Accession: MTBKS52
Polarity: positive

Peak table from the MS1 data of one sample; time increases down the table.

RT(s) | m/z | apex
1080 | 131.970 | 2.4e1
1080 | 191.927 | 1.5e1
1080 | 103.960 | 1.1e1
1081 | 386.830 | 2.9e1
1081 | 140.999 | 1.3e1
1081 | 232.946 | 1.3e1
1081 | 607.654 | 1.2e1
1081 | 438.760 | 1.2e1
1081 | 426.856 | 1.1e1
1081 | 346.853 | 9.1e0
1081 | 185.963 | 4.6e1
1081 | 275.891 | 3.2e1
1081 | 304.894 | 1.7e1
1081 | 443.771 | 1.1e1
1082 | 126.965 | 2.0e1
1082 | 336.864 | 2.0e1
1082 | 531.753 | 1.7e1
1082 | 139.994 | 1.7e1
1082 | 340.831 | 1.4e1
1082 | 579.659 | 1.3e1
1082 | 145.985 | 1.1e1
1082 | 166.453 | 9.4e0
1082 | 105.961 | 9.1e0
1082 | 334.872 | 5.2e1
1082 | 310.850 | 4.5e1
1082 | 507.718 | 1.7e1
1082 | 223.988 | 1.2e1
1083 | 144.982 | 2.4e1
1083 | 186.462 | 1.0e1
1083 | 305.870 | 4.4e1
1083 | 133.972 | 2.2e1
1083 | 134.474 | 2.1e1
1083 | 151.950 | 1.0e1
1084 | 146.978 | 1.7e1
1084 | 287.884 | 4.6e1
1084 | 185.919 | 2.7e1
1084 | 223.912 | 2.2e1
1084 | 457.757 | 1.5e1
1084 | 217.860 | 1.1e1
1084 | 322.343 | 9.1e0
